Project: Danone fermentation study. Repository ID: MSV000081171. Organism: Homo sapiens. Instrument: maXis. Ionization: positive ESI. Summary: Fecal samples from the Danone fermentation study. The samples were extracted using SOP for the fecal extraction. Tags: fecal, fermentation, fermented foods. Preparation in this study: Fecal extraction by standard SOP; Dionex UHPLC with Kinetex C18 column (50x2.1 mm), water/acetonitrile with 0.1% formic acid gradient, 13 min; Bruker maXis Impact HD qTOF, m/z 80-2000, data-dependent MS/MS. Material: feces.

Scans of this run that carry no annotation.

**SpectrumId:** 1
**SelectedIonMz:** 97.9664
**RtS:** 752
80.973;39,
87.005;98,
95.010;28,
96.009;100
END

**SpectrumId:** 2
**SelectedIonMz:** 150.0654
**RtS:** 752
77.021;12,
84.959;8,
99.005;11,
105.034;100,
105.056;14,
106.942;9,
122.017;10,
132.004;9,
139.987;15,
150.062;62
END

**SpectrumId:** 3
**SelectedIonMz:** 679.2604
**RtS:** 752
160.990;4,
225.145;5,
240.987;5,
337.065;6,
337.106;43,
338.082;8,
338.107;11,
339.102;5,
347.999;4,
365.069;11,
365.132;100,
366.139;55,
366.183;4,
373.905;5,
425.046;4,
477.678;6,
503.814;5,
554.749;4,
555.899;7,
558.725;5,
578.232;6,
583.811;5,
584.097;6,
587.396;4,
596.879;4,
652.393;5,
664.538;5,
676.004;5
END

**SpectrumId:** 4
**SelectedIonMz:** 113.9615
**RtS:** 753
88.951;7,
90.925;6,
90.947;99,
100.944;16,
108.958;42,
113.963;100
END

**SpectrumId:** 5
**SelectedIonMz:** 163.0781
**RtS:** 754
84.957;4,
95.049;8,
100.037;5,
105.032;22,
135.976;7,
137.983;4,
139.983;4,
142.999;5,
161.078;6,
163.075;100
END

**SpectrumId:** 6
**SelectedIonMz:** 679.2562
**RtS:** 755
83.022;5,
105.034;11,
306.828;4,
337.062;4,
337.103;67,
338.109;10,
350.789;4,
365.037;6,
365.137;100,
366.042;4,
366.144;21,
367.124;5,
402.834;4,
503.836;5,
573.749;4,
587.423;5,
604.452;4,
619.674;4
END

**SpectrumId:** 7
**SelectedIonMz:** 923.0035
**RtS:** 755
227.923;9,
229.922;12,
236.963;8,
245.938;12,
247.931;26,
249.901;8,
319.930;6,
320.921;8,
321.928;19,
339.940;16,
341.937;7,
342.920;12,
347.997;7,
413.934;7,
431.947;12,
433.945;13,
453.949;17,
545.952;9,
565.964;21,
566.958;10,
657.975;9,
675.978;10,
677.978;74,
678.969;10,
789.988;48,
790.993;10,
808.035;6,
923.012;100
END

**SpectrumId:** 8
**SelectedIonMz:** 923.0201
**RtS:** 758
175.989;6,
230.929;4,
232.921;4,
245.937;6,
247.930;13,
248.912;4,
249.921;3,
299.926;6,
319.941;5,
321.930;10,
341.941;4,
342.919;5,
431.948;7,
433.945;4,
451.937;4,
453.938;8,
454.927;7,
565.964;9,
566.966;3,
635.968;3,
657.968;6,
677.976;14,
678.975;7,
679.984;4,
732.365;4,
789.990;55,
790.988;12,
923.013;100
END

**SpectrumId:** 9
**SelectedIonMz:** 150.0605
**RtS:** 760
88.014;7,
93.068;9,
105.033;100,
106.036;11,
121.983;7,
122.016;7,
126.974;8,
132.001;16,
150.062;57
END

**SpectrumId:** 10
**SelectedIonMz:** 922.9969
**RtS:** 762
212.913;6,
245.936;9,
247.933;29,
250.920;6,
265.944;6,
269.938;5,
287.949;5,
320.915;6,
321.932;25,
339.939;6,
362.929;7,
433.946;7,
451.953;9,
453.955;6,
454.931;7,
541.963;6,
543.954;7,
545.954;10,
565.962;28,
566.901;5,
566.962;7,
657.919;5,
657.985;7,
675.988;9,
677.978;56,
789.992;100,
790.990;7,
792.001;9
END

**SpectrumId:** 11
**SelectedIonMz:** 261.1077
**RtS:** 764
106.037;7,
136.911;5,
137.962;6,
177.957;9,
183.173;8,
193.005;6,
200.927;6,
234.992;4,
244.886;4,
256.914;4,
261.108;100
END

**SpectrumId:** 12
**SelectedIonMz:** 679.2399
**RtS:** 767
337.104;40,
338.117;8,
365.139;100,
365.346;6,
366.140;17,
577.016;4
END

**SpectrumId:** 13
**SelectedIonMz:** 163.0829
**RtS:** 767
105.033;100,
106.038;16,
116.055;12,
118.966;21,
139.967;14,
151.069;15,
152.974;12
END

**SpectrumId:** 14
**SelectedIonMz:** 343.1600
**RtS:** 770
77.039;5,
105.034;31,
149.059;8,
163.048;8,
163.075;100,
164.080;10,
238.993;5,
311.358;5
END

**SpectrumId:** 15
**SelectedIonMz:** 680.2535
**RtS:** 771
336.999;5,
337.105;45,
338.100;10,
339.116;4,
365.068;4,
365.135;100,
366.143;31,
367.163;5,
587.748;5,
594.651;4,
636.658;5
END

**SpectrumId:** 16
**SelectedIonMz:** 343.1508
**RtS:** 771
105.033;26,
149.042;5,
149.061;6,
163.038;8,
163.075;100,
164.076;17,
197.013;4,
208.986;5,
254.923;6,
275.897;4,
282.081;5,
282.915;5,
294.960;4,
325.388;4
END

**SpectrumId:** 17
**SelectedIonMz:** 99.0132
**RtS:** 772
80.967;68,
87.005;100,
96.010;89
END

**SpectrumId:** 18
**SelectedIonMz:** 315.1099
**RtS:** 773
105.034;13,
149.060;100,
150.063;11
END

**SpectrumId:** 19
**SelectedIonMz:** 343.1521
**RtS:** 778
105.031;46,
106.040;4,
137.955;7,
163.074;100,
164.078;21,
169.000;10,
230.931;6,
298.900;9,
308.880;5,
327.336;6,
340.885;5,
341.107;4
END

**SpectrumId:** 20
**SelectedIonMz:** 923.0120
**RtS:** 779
245.938;8,
246.916;5,
247.932;9,
250.911;14,
266.926;4,
319.936;4,
321.927;7,
337.101;3,
339.946;3,
341.935;6,
342.919;6,
411.945;6,
433.945;4,
452.949;5,
453.944;6,
454.932;4,
563.968;4,
564.967;4,
565.964;13,
566.957;4,
655.980;4,
657.964;7,
675.978;6,
677.973;28,
678.980;7,
789.990;56,
790.994;7,
923.012;100
END

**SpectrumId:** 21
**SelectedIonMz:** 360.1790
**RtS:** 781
105.034;32,
163.077;100,
164.075;20,
196.065;10,
221.116;8,
232.068;5,
246.062;5,
268.877;5,
279.182;5,
285.064;7,
289.073;6,
312.892;8,
314.873;6,
321.038;6,
323.234;6,
331.020;7,
337.822;6,
340.172;8
END
